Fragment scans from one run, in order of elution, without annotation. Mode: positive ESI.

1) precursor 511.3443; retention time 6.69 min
107.047 19
121.070 10
145.059 100
147.084 11
164.084 95
181.084 74
214.251 14
279.233 31
373.088 53

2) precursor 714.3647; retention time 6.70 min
107.047 8
133.064 10
145.064 5
163.075 40
177.092 7
189.096 11
193.083 8
219.087 4
223.131 6
251.101 10
269.121 13
277.120 2
325.144 13
343.158 5
459.206 8
487.228 9
515.252 3
714.355 100

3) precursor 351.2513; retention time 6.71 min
55.061 13
67.055 6
69.069 4
77.043 9
79.054 6
81.068 7
105.069 4
121.106 11
135.120 9
179.089 3
179.142 10
281.029 17
291.180 100
351.255 14

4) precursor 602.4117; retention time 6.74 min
89.059 4
307.154 56
307.171 8
318.241 25
333.206 25
334.226 100
585.413 33
602.405 34

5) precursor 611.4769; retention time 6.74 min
69.033 2
175.155 3
178.160 2
246.228 3
264.233 9
280.237 5
280.264 17
281.265 9
296.254 14
297.262 13
298.277 4
299.273 7
301.177 4
312.225 3
314.271 4
316.200 4
316.225 100
317.260 4
318.240 72
318.300 10
318.319 3
355.080 6
395.177 4
456.241 4

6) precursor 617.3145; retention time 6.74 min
242.252 3
256.260 5
291.177 2
318.242 8
319.243 18
320.255 100
322.251 2
349.198 2
349.239 3
581.501 2
617.311 55

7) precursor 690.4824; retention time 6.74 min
89.062 3
269.202 8
280.272 2
318.238 50
318.299 11
320.245 2
320.258 10
335.126 5
393.265 10
395.183 100
396.191 5
405.233 6

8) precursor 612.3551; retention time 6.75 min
107.051 52
117.066 20
133.066 63
145.064 30
151.150 27
163.076 100
181.088 49
189.091 17
213.093 23
223.132 75
245.232 25
251.109 20
263.241 46
280.264 91
281.260 21
297.241 22
315.188 17
316.230 42
317.231 33
318.237 48
319.249 28
327.248 23
343.148 23
357.070 24
385.194 55
417.048 38
511.242 28
595.326 31

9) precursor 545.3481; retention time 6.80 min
73.069 7
133.103 10
147.113 8
213.114 100
223.166 14
255.208 31
287.237 4
291.201 46
301.213 43
301.231 17
318.243 15
333.235 31
545.342 10

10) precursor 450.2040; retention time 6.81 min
80.048 6
105.068 5
107.049 51
107.056 7
107.084 11
119.085 100
121.063 11
133.065 96
135.077 53
147.076 41
147.085 17
181.084 48
181.096 9
223.135 31
320.255 6
433.183 81

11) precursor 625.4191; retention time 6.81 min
81.072 4
95.088 7
109.104 4
133.099 2
153.130 3
186.150 4
278.229 3
278.237 5
279.232 31
280.266 19
281.278 2
295.333 4
296.257 100
297.275 9
318.242 53
320.251 6
330.166 6

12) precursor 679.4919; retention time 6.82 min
296.258 3
318.207 24
318.229 8
319.232 8
320.243 5
334.213 23
336.214 24
364.214 34
364.249 5
382.226 100
567.342 4
633.453 13
633.480 3
633.509 9
661.454 4
679.496 19

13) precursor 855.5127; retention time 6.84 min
120.081 3
219.151 4
247.148 11
315.126 4
346.211 9
349.199 3
394.210 3
400.255 8
445.271 4
448.260 6
465.291 4
493.283 8
547.333 6
558.255 3
592.340 7
646.390 9
691.429 5
694.403 6
739.411 19
810.474 9
810.502 6
838.480 100
838.523 39

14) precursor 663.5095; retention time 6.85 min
69.035 13
155.070 23
241.106 8
296.258 10
302.235 28
318.246 18
319.240 13
320.248 11
321.109 8
348.239 100
348.292 18
349.238 6
365.140 7
365.233 10
365.272 19
366.247 60
366.294 35
367.138 10
367.155 8
367.246 9
368.136 12
368.165 6
382.240 7
395.173 6
617.482 6
617.518 47
645.394 14
663.515 24

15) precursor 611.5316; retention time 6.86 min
81.071 3
95.087 5
97.101 3
109.102 3
123.119 4
147.117 4
151.150 3
161.133 4
165.163 3
179.180 5
221.223 3
245.226 17
246.225 7
263.238 27
264.243 7
279.231 7
280.263 96
281.265 34
296.255 8
297.242 3
297.264 5
298.277 3
316.225 100
318.238 64
355.061 3
356.056 4
357.061 3
593.376 7

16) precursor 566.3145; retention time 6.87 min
107.049 16
109.105 6
121.063 5
133.063 20
145.066 15
147.080 7
149.135 6
159.079 9
163.075 38
171.079 8
177.092 14
189.089 12
235.149 6
237.146 6
245.222 13
251.201 8
263.239 15
277.127 8
279.132 5
280.264 100
281.176 10
289.129 6
295.129 9
296.261 14
318.241 5
464.167 5
548.378 8
566.314 56

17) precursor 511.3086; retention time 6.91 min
59.053 5
83.085 2
105.073 7
107.044 3
121.068 6
133.059 4
145.064 8
146.069 4
163.078 25
193.125 5
215.123 12
216.131 10
279.236 3
291.158 6
362.205 8
404.228 30
511.308 100

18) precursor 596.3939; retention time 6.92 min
246.229 7
263.240 25
264.238 22
280.248 5
280.267 39
281.269 34
281.286 8
297.251 11
318.238 100

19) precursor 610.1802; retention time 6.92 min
73.051 5
107.085 4
149.018 9
161.132 7
221.077 4
221.090 9
233.225 3
263.237 23
266.998 16
278.240 24
279.228 32
279.248 3
280.222 6
280.264 37
281.054 48
296.257 100
297.262 44
318.240 58
355.056 11
355.070 47
355.089 14
569.248 9
593.345 14
610.182 33

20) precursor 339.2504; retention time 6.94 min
60.084 18
67.057 29
79.058 52
81.072 42
296.258 100

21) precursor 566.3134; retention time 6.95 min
80.052 6
91.053 42
105.070 35
107.049 77
121.064 21
133.061 22
145.068 23
147.075 42
159.074 16
163.072 100
177.093 25
251.191 40
279.159 21

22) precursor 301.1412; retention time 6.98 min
57.073 1
67.057 4
77.042 1
79.053 3
79.063 3
81.071 12
91.052 5
93.073 2
95.087 2
122.033 2
127.007 5
128.061 2
145.099 2
150.024 4
301.138 100

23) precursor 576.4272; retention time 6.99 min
57.074 3
67.055 2
81.071 3
109.100 3
123.115 2
142.119 4
147.114 4
149.022 30
149.132 3
161.133 5
165.164 5
179.182 3
205.084 10
221.221 2
245.227 14
263.233 23
279.157 20
280.261 100
281.164 5
296.256 4
297.259 8
318.250 3
320.261 3

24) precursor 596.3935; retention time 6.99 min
245.229 3
246.225 2
263.235 5
264.244 3
279.235 3
280.262 15
281.268 14
318.241 100

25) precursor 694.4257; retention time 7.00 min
135.079 2
263.125 3
279.233 10
280.269 16
296.260 16
297.267 2
318.239 2
334.205 12
397.204 49
481.284 16
567.300 27
567.325 13
581.314 13
581.344 54
641.448 8
694.429 100

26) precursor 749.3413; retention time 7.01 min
69.035 29
131.090 8
155.069 51
163.074 26
164.079 15
173.077 7
241.106 8
279.229 9
297.261 12
309.192 12
318.232 33
319.245 21
327.152 9
334.209 6
395.123 10
419.195 10
454.147 7
454.301 14
471.271 11
471.314 11
499.198 15
499.220 8
509.303 8
529.189 16
693.192 13
731.217 18
740.835 9
749.347 100

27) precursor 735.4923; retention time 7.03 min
261.211 3
278.250 4
279.230 19
296.259 100
318.238 12
319.245 5
341.143 2
423.209 5
423.225 2
647.181 3
718.324 3
735.485 2

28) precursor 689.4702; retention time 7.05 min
86.094 8
100.114 12
186.146 11
196.133 9
200.161 17
214.138 71
228.159 34
314.205 11
318.242 11
427.286 38
654.417 91
654.461 16
654.489 16
672.417 34
672.444 100
672.484 21

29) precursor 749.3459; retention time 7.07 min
69.035 62
155.069 100
173.081 9
241.106 54
259.116 23
327.137 29
345.154 30
431.206 30
436.298 11
517.229 8
671.305 14
749.349 98

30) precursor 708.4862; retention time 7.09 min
45.037 1
89.059 11
121.065 2
131.048 2
133.062 1
133.086 9
161.058 2
163.074 2
177.112 7
193.078 5
193.122 2
233.189 10
263.249 2
265.160 2
277.219 9
277.229 2
280.261 1
318.239 15
320.249 8
413.181 3
413.328 1
579.333 9
655.406 2
691.444 13
691.481 13
708.489 100

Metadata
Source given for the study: unidentified soil organisms
Instrument: TripleTOF 5600
Study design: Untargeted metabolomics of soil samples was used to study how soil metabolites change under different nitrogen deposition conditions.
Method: positive mode, TripleTOF 5600
Material: soil
Data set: Nitrogen deposition soil samples
Keywords: untargeted soil metabolomics
